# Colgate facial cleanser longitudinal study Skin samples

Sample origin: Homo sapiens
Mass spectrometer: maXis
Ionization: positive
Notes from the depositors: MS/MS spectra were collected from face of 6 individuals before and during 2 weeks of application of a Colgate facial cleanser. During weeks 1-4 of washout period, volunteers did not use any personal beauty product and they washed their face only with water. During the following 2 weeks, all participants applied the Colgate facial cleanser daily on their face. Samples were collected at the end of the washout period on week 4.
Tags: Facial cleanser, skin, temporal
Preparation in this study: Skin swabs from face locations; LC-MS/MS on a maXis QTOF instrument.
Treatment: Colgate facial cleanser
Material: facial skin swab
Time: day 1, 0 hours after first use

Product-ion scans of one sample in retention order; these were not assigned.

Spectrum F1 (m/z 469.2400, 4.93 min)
        mass    INTENSITY
    469.2420          999
    467.2523          236
    453.3328          127
    453.2962          166
    409.1838          256
    407.2066          194
    251.0956          117
    211.0922          117
    171.1361          559
    103.0646          123

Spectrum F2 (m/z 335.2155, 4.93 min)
        mass    INTENSITY
    333.2804          336
    333.2040          654
    331.2106          354
    287.1162          287
    211.0950          260
    173.1157          332
    171.1420          999
    149.0599          269
    135.0822          305
     93.0713          453

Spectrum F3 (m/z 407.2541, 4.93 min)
        mass    INTENSITY
    407.2495          838
    405.2228          344
    405.1916          181
    391.2578          153
    389.2278          157
    261.1270          168
    199.1479          140
    171.1371          999
    135.0779          153
     93.0688          166

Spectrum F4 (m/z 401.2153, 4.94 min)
        mass    INTENSITY
    401.2148          999
    276.1128           15
    275.1085          104
    249.1584           16
    171.1008           14
    155.1046           14
    146.1047           19
    137.1254           13
    125.0955           19
     84.0814           13

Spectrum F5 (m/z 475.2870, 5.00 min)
        mass    INTENSITY
    475.2927          999
    473.3018          359
    473.2753          465
    473.2299          457
    439.2848          307
    437.2660          320
    218.0607          359
    172.0851          299
    163.1108          333
    105.0700          363

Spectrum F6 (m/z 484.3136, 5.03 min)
        mass    INTENSITY
    484.3142          746
    364.2108          319
    239.1318          381
    193.1243          243
    173.1125          239
    171.1386          999
    169.0801          246
    123.0798          565
    107.0879          295
     89.0403          260

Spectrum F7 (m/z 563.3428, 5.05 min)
        mass    INTENSITY
    561.3382          999
    503.2872          298
    347.2217          256
    335.2246          253
    291.1568          259
    277.1422          247
    251.1230          367
    205.1212          319
    184.0607          289
    165.0960          283

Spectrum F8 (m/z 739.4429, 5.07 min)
        mass    INTENSITY
    739.4420          999
    736.4970           20
    735.4988           18
    433.2611           17
    427.1325           18
    321.1926           22
    214.1333           17
    189.1116           15
    171.1388           31
    143.1085           18

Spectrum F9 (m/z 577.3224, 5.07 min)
        mass    INTENSITY
    577.3196          999
    575.3430          273
    561.3797          127
    521.3138          119
    335.1823          119
    251.1574          163
    171.1008          166
    167.0702          119
    143.0890          120
    121.1011          169

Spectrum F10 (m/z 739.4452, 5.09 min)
        mass    INTENSITY
    739.4425          999
    455.2781           81
    386.1956           67
    314.1851           85
    268.1611           69
    259.9880           71
    255.1362           65
    229.1330           72
    184.0703           63
    165.0965           59

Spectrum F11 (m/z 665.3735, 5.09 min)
        mass    INTENSITY
    665.3678          999
    663.3565          161
    662.4013          103
    607.3551          124
    337.1060          101
    304.2867          114
    265.1435          104
    184.0742          131
    171.1355          152
    133.1035          109

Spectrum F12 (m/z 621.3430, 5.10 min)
        mass    INTENSITY
    619.3768          999
    540.0119          416
    455.9779          265
    393.9682          221
    351.9470          186
    333.2035          177
    331.9535          295
    289.9378          244
    267.9359          159
    192.1092          152

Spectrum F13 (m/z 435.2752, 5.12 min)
        mass    INTENSITY
    435.2784          999
    433.2561          258
    433.2128          246
    291.1228          196
    220.1248          205
    202.1499          220
    185.1424          220
    171.1385          375
    109.0690          202
     93.0727          211

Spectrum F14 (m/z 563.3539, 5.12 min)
        mass    INTENSITY
    563.3550          999
    561.3300          630
    445.2544          371
    363.2405          186
    359.2551          201
    309.9009          186
    291.1873          183
    251.1620          257
    211.1365          170
    175.0791          170

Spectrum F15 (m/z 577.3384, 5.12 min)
        mass    INTENSITY
    577.3399          999
    575.3536          671
    575.3128          722
    574.3430          221
    435.2439          229
    335.2182          305
    293.1750          264
    249.1460          236
    227.1265          229
    107.0853          221

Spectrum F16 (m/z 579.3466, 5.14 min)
        mass    INTENSITY
    579.3469          999
    577.3229          740
    560.3593          383
    365.1986          347
    267.1554          478
    211.1354          489
    171.1363          393
    171.1030          330
    165.0919          337
    125.0980          404

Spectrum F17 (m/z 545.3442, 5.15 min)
        mass    INTENSITY
    545.3441          999
    527.3146          156
    489.3124          166
    489.2753          214
    430.2693          164
    299.2408          168
    298.1440          146
    242.1447          148
    217.1157          216
    174.0797          166

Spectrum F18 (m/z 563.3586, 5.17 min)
        mass    INTENSITY
    561.3322          999
    547.3160          281
    529.3229          305
    525.3193          251
    463.2635          338
    397.2207          302
    320.1693          209
    249.1431          347
    193.0880          221
    169.1045          293

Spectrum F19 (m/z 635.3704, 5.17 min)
        mass    INTENSITY
    635.3694          999
    633.3652          760
    517.2750          183
    445.2812          192
    419.1924          190
    333.1698          197
    314.0892          197
    259.2048          236
    123.0795          186
     99.0443          276

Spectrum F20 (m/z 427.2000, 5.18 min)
        mass    INTENSITY
    287.0421          375
    269.0344          106
    247.2290          135
    226.0056          122
    225.0058          999
    185.1856          101
    145.0490          409
    143.0305          191
    111.0800           99
    107.0715          406

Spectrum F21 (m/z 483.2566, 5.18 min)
        mass    INTENSITY
    483.2570          999
    481.2757           97
    366.2232           77
    268.1210           94
    267.1195          108
    239.1268           92
    171.1138          106
    165.1607           71
    145.1042           86
     94.0766           87

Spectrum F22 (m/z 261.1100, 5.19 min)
        mass    INTENSITY
    261.1134          999
    226.1860           95
    225.1831          136
    189.1260           96
    179.0715           73
    169.1312          131
    127.0749          116
     95.0510          135

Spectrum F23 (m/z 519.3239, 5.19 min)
        mass    INTENSITY
    519.3275          999
    517.3137          473
    517.2386          129
    516.1890          126
    501.3296          127
    480.3386          124
    209.0769          124
    167.1040          204
    159.0895          124
    111.0786          116

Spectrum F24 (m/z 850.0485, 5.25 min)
        mass    INTENSITY
    850.0475          362
    809.0043          192
    807.9993          999
    675.9785           85
    563.9669           44
    543.9600           39
    523.9620           38
    431.9562           40
    319.9361           51
    245.9382           51

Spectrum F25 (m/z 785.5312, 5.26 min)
        mass    INTENSITY
    372.3267          130
    371.3318          792
    365.0466          116
    359.1978          123
    269.2650          266
    268.2634          999
    227.1283          133
    223.1305          176
    219.1152          123
    121.1008          116

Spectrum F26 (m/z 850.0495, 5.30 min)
        mass    INTENSITY
    850.0500          464
    808.9979          156
    808.0002          999
    693.9902           43
    675.9793          102
    635.9707           55
    543.9572           55
    359.9502           42
    299.9258           95
    227.9259           46

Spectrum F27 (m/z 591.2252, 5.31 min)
        mass    INTENSITY
    589.3314          307
    327.1630          427
    311.1305          352
    289.1480          209
    248.0612          322
    247.0616          999
    209.1140          241
    203.1124          259
    137.0572          261
    120.9456          195

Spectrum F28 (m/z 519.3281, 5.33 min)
        mass    INTENSITY
    519.3302          999
    517.3161          645
    377.2103          320
    294.1367          350
    277.1848          320
    175.1095          392
    145.1130          283
    135.0896          350
    125.0957          302
     95.0867          283

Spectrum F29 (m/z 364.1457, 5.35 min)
        mass    INTENSITY
    359.1427          808
    323.1201          759
    309.2323          768
    250.1444          768
    219.1346          664
    194.0377          695
    192.1116          672
    167.1125          791
    131.9725          712
    109.1006          999

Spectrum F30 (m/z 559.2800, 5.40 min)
        mass    INTENSITY
    559.2870          588
    419.1131          377
    357.0841          999
    337.1084          637
    313.0583          365
    239.1513          696
    229.2173          538
    225.0054          819
    185.1941          371
    143.0313          303
